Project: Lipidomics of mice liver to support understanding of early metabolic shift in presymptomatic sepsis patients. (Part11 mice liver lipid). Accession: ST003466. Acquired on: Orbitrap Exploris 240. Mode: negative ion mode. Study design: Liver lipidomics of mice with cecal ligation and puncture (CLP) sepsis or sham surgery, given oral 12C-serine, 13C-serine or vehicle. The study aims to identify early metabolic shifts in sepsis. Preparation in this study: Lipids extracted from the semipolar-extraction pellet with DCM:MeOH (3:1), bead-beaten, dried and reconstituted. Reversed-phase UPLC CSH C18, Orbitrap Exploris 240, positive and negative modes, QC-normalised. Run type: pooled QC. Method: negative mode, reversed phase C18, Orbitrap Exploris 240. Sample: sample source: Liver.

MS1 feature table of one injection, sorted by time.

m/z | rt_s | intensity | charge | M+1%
793.170 | 324 | 3.2e5 | 1 | 77
1440.301 | 324 | 3.0e5 | 1 | 86
981.126 | 324 | 2.4e5 | 1 | 82
983.051 | 324 | 2.3e5 | 1 | 92
857.182 | 324 | 2.2e5 | - | -
1438.302 | 324 | 1.9e5 | 1 | 109
314.078 | 324 | 1.8e5 | - | -
829.185 | 324 | 1.7e5 | 1 | 74
822.071 | 325 | 1.6e6 | 1 | 66
832.100 | 325 | 1.3e6 | - | -
834.097 | 325 | 8.5e5 | 1 | 53
1030.048 | 325 | 5.0e5 | 1 | 63
1020.018 | 325 | 5.0e5 | 1 | 57
1028.050 | 325 | 4.4e5 | 1 | 102
849.112 | 325 | 3.6e5 | - | -
850.112 | 325 | 3.6e5 | 1 | 75
874.050 | 325 | 2.7e5 | 1 | 40
882.052 | 325 | 2.1e5 | - | -
847.153 | 325 | 1.8e5 | 1 | 66
248.900 | 325 | 1.8e5 | - | -
820.070 | 325 | 1.7e5 | 1 | 59
1038.078 | 325 | 1.7e5 | 1 | 77
224.028 | 326 | 2.0e5 | - | -
884.052 | 326 | 2.9e5 | 1 | 71
883.055 | 328 | 1.7e5 | - | -
832.512 | 328 | 1.8e5 | 1 | 62
1055.463 | 330 | 3.3e5 | - | -
1067.115 | 330 | 1.7e5 | 1 | 63
894.086 | 330 | 4.1e5 | 1 | 59
891.061 | 330 | 4.0e5 | - | -
902.114 | 330 | 2.8e5 | - | -
956.119 | 330 | 2.5e5 | - | -
734.476 | 330 | 1.8e5 | - | -
235.926 | 330 | 1.8e5 | - | -
888.061 | 331 | 1.3e6 | 1 | 87
925.505 | 331 | 8.1e5 | 1 | 49
987.475 | 331 | 4.7e5 | 1 | 47
798.528 | 331 | 4.0e5 | 1 | 36
928.014 | 331 | 3.4e5 | 1 | 90
903.115 | 331 | 3.1e5 | - | -
904.114 | 331 | 3.0e5 | - | -
1070.099 | 331 | 2.1e5 | 1 | 66
789.144 | 332 | 1.8e6 | 1 | 80
815.138 | 332 | 6.6e5 | 1 | 80
1488.286 | 332 | 6.0e5 | 1 | 104
811.127 | 332 | 6.0e5 | 1 | 69
909.090 | 332 | 5.8e5 | 1 | 67
834.110 | 332 | 4.1e5 | - | -
1487.286 | 332 | 3.7e5 | - | -
993.492 | 332 | 2.9e5 | - | -
654.089 | 332 | 2.9e5 | 1 | 37
901.038 | 332 | 2.7e5 | 1 | 69
744.053 | 332 | 2.3e5 | - | -
745.051 | 332 | 2.0e5 | - | -
831.112 | 332 | 8.9e5 | - | -
802.122 | 332 | 5.5e5 | - | -
671.099 | 332 | 3.6e5 | - | -
672.100 | 332 | 2.8e5 | 1 | 70
876.038 | 332 | 2.7e5 | 1 | 48
892.012 | 332 | 2.5e5 | - | -
893.008 | 332 | 2.4e5 | 1 | 86
201.071 | 332 | 2.1e5 | - | -
938.044 | 332 | 2.1e5 | - | -
833.035 | 333 | 6.4e5 | 1 | 77
653.087 | 333 | 3.5e5 | - | -
927.094 | 333 | 2.5e5 | 1 | 57
891.009 | 333 | 2.4e5 | - | -
872.085 | 333 | 1.8e5 | - | -
905.117 | 334 | 2.1e5 | - | -
736.492 | 336 | 9.8e5 | 1 | 43
885.196 | 337 | 2.8e5 | - | -
886.196 | 337 | 2.7e5 | 1 | 67
1023.177 | 337 | 2.1e5 | 1 | 83
221.842 | 337 | 2.0e5 | - | -
341.049 | 338 | 3.7e5 | - | -
219.845 | 338 | 2.9e5 | - | -
1018.020 | 338 | 4.0e5 | 1 | 92
985.049 | 338 | 4.0e5 | 1 | 74
1030.048 | 339 | 1.5e6 | 1 | 64
1028.049 | 339 | 1.3e6 | 1 | 89
1038.078 | 339 | 9.1e5 | 1 | 94
850.112 | 339 | 6.8e5 | 1 | 81
1055.130 | 339 | 6.6e5 | 1 | 75
1020.019 | 339 | 5.2e5 | 1 | 67
755.133 | 339 | 3.1e5 | 1 | 61
1010.535 | 339 | 2.0e5 | 1 | 49
1027.132 | 339 | 1.7e5 | 1 | 97
956.153 | 340 | 1.7e6 | 1 | 83
929.132 | 340 | 1.7e6 | 1 | 85
806.100 | 340 | 1.3e6 | - | -
942.547 | 340 | 6.9e5 | 1 | 55
1004.519 | 340 | 3.9e5 | 1 | 54
984.050 | 340 | 3.9e5 | - | -
983.051 | 340 | 3.9e5 | - | -
821.114 | 340 | 3.4e5 | 1 | 73
864.531 | 340 | 2.6e5 | 1 | 42
1059.115 | 340 | 2.5e5 | 1 | 74
1072.506 | 340 | 2.4e5 | 1 | 61
878.148 | 340 | 2.3e5 | 1 | 49
1029.125 | 340 | 2.0e5 | - | -
